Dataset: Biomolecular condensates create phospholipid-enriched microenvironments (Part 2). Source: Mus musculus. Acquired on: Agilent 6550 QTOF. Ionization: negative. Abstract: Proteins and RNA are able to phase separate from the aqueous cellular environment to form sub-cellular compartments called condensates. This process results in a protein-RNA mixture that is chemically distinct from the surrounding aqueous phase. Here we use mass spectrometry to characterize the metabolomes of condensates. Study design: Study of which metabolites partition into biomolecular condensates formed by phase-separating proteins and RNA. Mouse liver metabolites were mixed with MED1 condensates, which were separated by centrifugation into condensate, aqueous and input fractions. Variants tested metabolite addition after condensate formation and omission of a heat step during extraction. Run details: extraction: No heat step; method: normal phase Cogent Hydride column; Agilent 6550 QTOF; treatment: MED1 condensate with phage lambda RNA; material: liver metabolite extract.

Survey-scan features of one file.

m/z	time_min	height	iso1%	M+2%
258.922	9.63	2.4e4	-	-
176.057	9.63	2.2e4	-	-
293.177	9.63	2.1e4	-	-
243.089	9.63	2.0e4	-	-
335.902	9.63	1.8e4	-	-
272.884	9.63	1.6e4	-	-
474.842	9.63	1.6e4	-	-
331.023	9.63	1.4e4	-	-
259.002	9.63	1.3e4	-	-
157.062	9.64	3.1e4	-	-
247.941	9.64	2.6e4	-	-
302.999	9.64	1.5e4	-	-
353.075	9.64	1.3e4	-	-
208.935	9.64	1.3e4	-	-
412.825	9.64	1.3e4	-	-
195.051	9.64	1.2e4	-	-
348.088	9.70	4.0e4	-	-
156.003	9.70	2.2e4	-	-
365.065	9.73	4.2e4	-	-
961.170	9.73	2.3e4	-	-
659.079	9.74	2.4e4	-	-
274.077	9.74	2.2e4	-	-
303.190	9.78	3.0e4	-	-
205.035	9.79	3.4e4	-	-
288.066	9.79	3.1e4	-	-
651.114	9.83	4.4e4	-	-
635.142	9.83	3.0e4	-	-
410.047	9.83	1.6e4	-	-
328.058	9.84	2.0e4	-	-
171.074	9.84	1.9e4	-	-
117.927	9.84	1.5e4	-	-
339.049	9.86	2.4e4	-	-
488.029	9.86	2.1e4	-	-
247.941	9.86	1.7e4	-	-
264.074	9.86	1.7e4	-	-
293.946	9.86	1.6e4	-	-
192.993	9.86	1.6e4	-	-
156.999	9.86	1.6e4	-	-
173.958	9.86	1.6e4	-	-
173.006	9.88	3.9e4	-	-
502.929	9.88	3.2e4	-	-
294.890	9.88	3.1e4	-	-
250.988	9.88	3.0e4	-	-
345.000	9.88	2.7e4	-	-
311.902	9.88	2.6e4	-	-
336.050	9.88	2.4e4	-	-
361.002	9.88	2.2e4	-	-
312.900	9.88	2.1e4	-	-
340.044	9.88	1.9e4	-	-
322.035	9.88	1.8e4	-	-
661.075	9.88	1.5e4	-	-
176.935	9.89	3.1e4	-	-
195.906	9.89	2.5e4	-	-
185.057	9.89	2.5e4	-	-
98.956	9.89	2.1e4	-	-
342.003	9.89	1.9e4	-	-
360.035	9.89	1.7e4	-	-
102.056	9.93	4.2e4	-	-
636.121	9.93	2.5e4	-	-
447.036	9.94	2.8e4	-	-
294.091	9.96	4.7e4	-	-
313.065	9.96	2.7e4	-	-
329.038	9.98	4.1e4	-	-
252.915	9.98	4.0e4	-	-
621.133	9.98	3.6e4	-	-
271.057	9.98	3.5e4	-	-
123.043	9.98	3.3e4	-	-
435.070	9.98	2.9e4	-	-
104.036	9.99	3.4e4	-	-
175.938	9.99	2.3e4	-	-
169.017	10.01	4.3e4	-	-
620.149	10.03	4.2e4	-	-
638.109	10.06	3.7e4	-	-
144.547	10.06	2.8e4	-	-
288.301	10.07	4.6e4	-	-
603.187	10.07	4.0e4	-	-
272.089	10.07	3.2e4	-	-
202.120	10.09	3.7e4	-	-
634.127	10.16	4.4e4	-	-
314.996	10.16	4.3e4	-	-
184.028	10.16	3.2e4	-	-
203.068	10.17	3.6e4	-	-
190.036	10.19	2.7e4	-	-
154.950	10.19	2.6e4	-	-
186.974	10.19	2.4e4	-	-
171.500	10.21	4.2e4	-	-
234.923	10.21	3.2e4	-	-
292.946	10.21	3.1e4	-	-
310.902	10.21	3.0e4	-	-
252.915	10.21	3.0e4	-	-
418.965	10.22	4.0e4	-	-
416.966	10.22	3.4e4	-	-
288.999	10.26	2.9e4	-	-
145.540	10.27	3.3e4	-	-
639.093	10.29	4.2e4	-	-
605.156	10.29	3.8e4	-	-
100.934	10.61	3.9e4	-	-
60.017	10.62	3.0e4	-	-
343.997	10.64	3.5e4	-	-
145.540	10.64	3.2e4	-	-
238.093	10.67	3.7e4	-	-
812.262	10.70	3.6e4	-	-
622.125	10.85	3.5e4	-	-
238.892	10.87	3.3e4	-	-
164.012	10.92	4.0e4	-	-
203.104	11.04	4.5e4	-	-
159.114	11.04	3.5e4	-	-
145.540	11.05	3.6e4	-	-
445.032	11.13	4.6e4	-	-
289.035	11.20	3.6e4	-	-
203.104	11.33	2.7e4	-	-
130.944	11.37	4.2e4	-	-
477.076	11.37	4.0e4	-	-
343.996	11.37	3.0e4	-	-
100.934	11.41	3.0e4	-	-
145.540	11.43	3.1e4	-	-
262.069	11.46	4.7e4	-	-
335.047	11.55	3.3e4	-	-
342.886	11.58	3.3e4	-	-
158.993	11.63	4.1e4	-	-
317.922	11.65	3.4e4	-	-
233.078	11.65	2.4e4	-	-
175.073	11.68	4.3e4	-	-
192.962	11.68	4.1e4	-	-
141.017	11.68	3.6e4	-	-
292.943	11.70	3.2e4	-	-
224.948	11.71	3.3e4	-	-
276.875	11.71	2.7e4	-	-
226.944	11.73	2.6e4	-	-
244.955	11.75	3.6e4	-	-
406.842	11.76	2.2e4	-	-
263.910	11.78	2.1e4	-	-
466.807	11.78	1.9e4	-	-
380.848	11.80	4.3e4	-	-
442.810	11.80	3.5e4	-	-
158.937	11.80	1.6e4	-	-
243.903	11.80	1.4e4	-	-
260.914	11.81	4.5e4	-	-
404.847	11.81	2.7e4	-	-
426.851	11.81	2.6e4	-	-
724.740	11.81	2.0e4	-	-
584.800	11.81	1.4e4	-	-
102.975	11.83	3.8e4	-	-
562.799	11.83	3.4e4	59	-
440.814	11.83	2.1e4	-	-
323.877	11.83	2.1e4	-	-
522.783	11.83	2.0e4	-	-
704.734	11.83	1.6e4	-	-
321.881	11.85	4.4e4	-	-
424.855	11.85	4.1e4	-	-
422.860	11.85	2.4e4	-	-
644.768	11.85	1.7e4	-	-
366.884	11.86	2.2e4	-	-
624.762	11.86	1.9e4	-	-
640.776	11.86	1.7e4	-	-
255.233	11.88	1.8e4	-	-
376.856	11.89	3.0e4	-	-
298.879	11.89	2.8e4	-	-
518.792	11.89	1.7e4	-	-
378.852	11.91	3.9e4	-	-
913.211	11.91	3.1e4	-	-
241.907	11.91	3.0e4	-	-
346.878	11.91	2.4e4	-	-
316.889	11.91	1.6e4	-	-
246.947	11.93	2.5e4	-	-
322.931	11.93	1.6e4	-	-
484.822	11.94	3.1e4	-	-
622.766	11.94	2.1e4	-	-
244.984	11.94	1.8e4	-	-
285.914	11.96	3.2e4	-	-
283.919	11.96	2.9e4	-	-
275.125	11.96	2.2e4	-	-
642.772	11.96	2.2e4	-	-
480.831	11.98	4.3e4	49	-
282.919	12.03	4.3e4	-	-
154.062	12.03	3.4e4	-	-
283.264	12.04	2.2e4	-	-
344.882	12.06	3.8e4	-	-
162.984	12.23	2.7e4	-	-
85.008	12.28	2.5e4	-	-
417.069	12.32	2.6e4	-	-
142.980	12.34	3.8e4	-	-
222.952	12.36	3.1e4	-	-
431.017	12.39	2.4e4	-	-
130.944	12.62	3.5e4	-	-
392.011	12.64	3.9e4	-	-
234.921	12.66	2.5e4	-	-
343.995	13.10	2.5e4	-	-
352.052	13.13	3.9e4	-	-
370.063	13.17	3.3e4	-	-
191.020	13.22	2.7e4	-	-
607.133	13.48	2.6e4	-	-
289.547	13.58	3.1e4	-	-
123.044	13.80	2.8e4	-	-
350.914	13.86	2.6e4	-	-
343.996	14.10	3.0e4	-	-
194.906	14.31	4.3e4	-	-
123.044	14.81	3.0e4	-	-
484.880	14.97	2.6e4	-	-
343.996	15.14	2.5e4	-	-
289.668	15.14	2.5e4	-	-
292.892	15.19	2.6e4	-	-
840.277	15.27	2.8e4	-	-
273.590	15.29	3.5e4	-	-
242.080	15.29	2.9e4	-	-
352.052	15.68	2.6e4	-	-
595.019	15.75	3.3e4	-	-
289.560	16.05	3.4e4	-	-
292.892	16.13	3.1e4	-	-
123.044	16.25	3.1e4	-	-
483.883	16.25	2.6e4	-	-
440.873	16.33	2.7e4	-	-
292.892	16.39	3.0e4	-	-
289.522	16.71	3.6e4	-	-
288.951	16.71	3.3e4	-	-
607.132	17.12	3.8e4	-	-
588.854	17.24	2.7e4	-	-
123.013	17.37	2.7e4	-	-
637.089	17.72	4.0e4	-	-
347.002	17.83	3.0e4	-	-
333.040	18.00	2.5e4	-	-
123.013	18.10	2.5e4	-	-
595.019	18.13	2.6e4	-	-
485.880	18.26	2.9e4	-	-
588.854	18.35	3.0e4	-	-
288.951	18.41	2.5e4	-	-
194.906	18.55	2.5e4	-	-
289.566	18.56	2.8e4	-	-
276.932	18.66	2.4e4	-	-
173.958	18.76	2.7e4	-	-
260.919	18.84	2.7e4	-	-
357.029	18.96	3.1e4	-	-
174.955	19.01	2.5e4	-	-
491.045	19.04	2.6e4	-	-
123.013	19.06	3.1e4	-	-
288.951	19.07	2.5e4	-	-
289.485	19.21	3.2e4	-	-
174.955	19.30	2.5e4	-	-
76.970	19.34	3.5e4	-	-
173.958	19.55	2.8e4	-	-
173.958	19.84	2.6e4	-	-
145.540	19.98	3.1e4	-	-
174.955	20.12	2.7e4	-	-
156.003	20.38	2.5e4	-	-
491.045	20.51	3.5e4	-	-
194.906	21.70	3.4e4	-	-
145.540	21.74	2.4e4	-	-
187.974	22.02	2.2e4	-	-
289.951	22.63	2.1e4	-	-
397.918	22.78	1.3e4	-	-
455.889	22.80	2.7e4	-	-
441.382	22.80	1.2e4	-	-
294.890	22.81	2.9e4	-	-
427.383	22.81	2.3e4	-	-
448.890	22.81	1.3e4	-	-
487.878	22.83	2.9e4	-	-
383.904	22.83	2.7e4	-	-
375.903	22.83	2.2e4	-	-
510.877	22.83	2.1e4	-	-
440.382	22.83	2.0e4	-	-
613.853	22.83	1.8e4	-	-
370.869	22.83	1.5e4	-	-
449.894	22.83	1.5e4	-	-
96.976	22.83	1.1e4	-	-
577.872	22.83	1.0e4	-	-
512.910	22.84	2.7e4	-	-
546.847	22.84	2.4e4	-	-
479.872	22.84	2.0e4	-	-
395.870	22.84	1.8e4	-	-
397.866	22.84	1.8e4	-	-
465.873	22.84	1.7e4	-	-
449.387	22.84	1.6e4	-	-
752.800	22.84	1.4e4	-	-
544.356	22.84	1.3e4	-	-
583.849	22.84	1.1e4	-	-
242.962	22.84	1.1e4	-	-
604.350	22.84	1.0e4	-	-
564.856	22.86	1.8e4	-	-
443.873	22.86	1.4e4	-	-
657.335	22.86	1.4e4	-	-
596.343	22.86	9.9e3	-	-
457.880	22.86	9.6e3	-	-
563.858	22.88	2.9e4	-	-
667.832	22.88	2.3e4	-	-
553.863	22.88	2.0e4	57	-
501.374	22.88	1.9e4	-	-
518.852	22.88	1.4e4	-	-
450.386	22.88	1.0e4	-	-
648.823	22.89	4.0e4	-	-
361.899	22.89	3.4e4	-	-
376.910	22.89	2.9e4	-	-
603.867	22.89	2.6e4	-	-
770.807	22.89	2.1e4	64	-
285.960	22.89	2.1e4	-	-
496.902	22.89	2.0e4	-	-
479.370	22.89	1.8e4	-	-
287.955	22.89	1.7e4	-	-
661.839	22.89	1.2e4	-	-
673.824	22.89	1.1e4	-	-
545.356	22.89	9.8e3	-	-
917.785	22.89	9.0e3	-	-
656.337	22.89	8.8e3	-	-
187.974	22.91	3.0e4	-	-
694.827	22.91	2.9e4	-	-
605.861	22.91	2.7e4	-	-
466.870	22.91	2.4e4	-	-
278.929	22.91	2.4e4	-	-
353.910	22.91	2.4e4	-	-
664.837	22.91	2.2e4	-	-
591.852	22.91	2.0e4	-	-
488.876	22.91	1.7e4	-	-
557.866	22.91	1.7e4	-	-
492.369	22.91	1.7e4	-	-
656.837	22.91	1.5e4	-	-
449.910	22.91	1.2e4	-	-
500.376	22.91	1.1e4	-	-
615.849	22.91	1.1e4	-	-
354.908	22.91	9.8e3	-	-
717.827	22.91	9.7e3	-	-
793.808	22.91	8.8e3	-	-
262.954	22.91	7.5e3	-	-
378.913	22.93	4.6e4	-	-
318.889	22.93	2.4e4	-	-
420.918	22.93	2.2e4	-	-
392.929	22.93	2.0e4	-	-
708.835	22.93	1.9e4	-	-
605.348	22.93	1.8e4	61	-
449.885	22.93	1.5e4	-	-
679.848	22.93	1.4e4	-	-
398.865	22.93	1.2e4	-	-
709.322	22.93	1.1e4	-	-
540.362	22.93	9.1e3	-	-
156.946	22.93	8.6e3	-	-
666.832	22.95	4.6e4	-	-
601.872	22.95	4.2e4	-	-
293.892	22.95	3.8e4	-	-
690.834	22.95	3.4e4	-	-
647.826	22.95	3.4e4	-	-
500.889	22.95	3.3e4	-	-
275.936	22.95	3.0e4	-	-
156.003	22.95	2.7e4	-	-
560.864	22.95	2.4e4	35	-
769.809	22.95	2.2e4	-	-
794.807	22.95	2.1e4	-	-
501.880	22.95	2.0e4	-	-
680.846	22.95	1.8e4	57	-
559.865	22.95	1.7e4	-	-
511.913	22.95	1.7e4	-	-
668.830	22.95	1.5e4	-	-
404.907	22.95	1.2e4	-	-
552.363	22.95	1.2e4	-	-
696.824	22.95	1.1e4	-	-
428.885	22.95	1.1e4	-	-
155.948	22.95	1.1e4	-	-
582.849	22.95	1.0e4	-	-
493.369	22.95	1.0e4	-	-
480.877	22.95	9.4e3	-	-
554.866	22.95	9.2e3	-	-
470.367	22.95	9.0e3	-	-
419.378	22.95	9.0e3	-	-
406.379	22.95	8.0e3	-	-
720.845	22.95	6.8e3	-	-
795.805	22.96	3.4e4	-	-
168.964	22.96	3.2e4	-	-
576.872	22.96	2.1e4	-	-
437.932	22.96	2.1e4	-	-
570.845	22.96	2.0e4	46	-
553.361	22.96	1.9e4	-	-
542.855	22.96	1.6e4	-	-
662.837	22.96	1.5e4	-	-
657.837	22.96	1.4e4	-	-
900.777	22.96	1.3e4	-	-
615.885	22.96	1.1e4	-	-
374.899	22.96	1.1e4	-	-
417.881	22.96	9.3e3	-	-
699.819	22.96	8.6e3	-	-
574.864	22.96	8.1e3	-	-
507.881	22.96	7.5e3	-	-
464.924	22.96	7.2e3	-	-
406.903	22.98	4.3e4	39	-
665.835	22.98	4.1e4	-	-
427.883	22.98	2.3e4	-	-
705.845	22.98	2.2e4	-	-
649.823	22.98	2.1e4	-	-
710.836	22.98	1.7e4	-	-
575.874	22.98	1.5e4	-	-
751.802	22.98	1.5e4	-	-
646.830	22.98	1.4e4	-	-
502.373	22.98	1.2e4	-	-
530.875	22.98	1.1e4	-	-
377.911	22.98	9.6e3	-	-
448.388	22.98	8.9e3	-	-
235.923	22.98	8.7e3	-	-
508.381	22.98	8.3e3	-	-
435.888	22.98	7.5e3	-	-
436.935	22.98	7.0e3	-	-
499.895	22.99	4.5e4	-	-
174.955	22.99	4.5e4	-	-
247.941	22.99	3.9e4	-	-
277.932	22.99	2.0e4	-	-
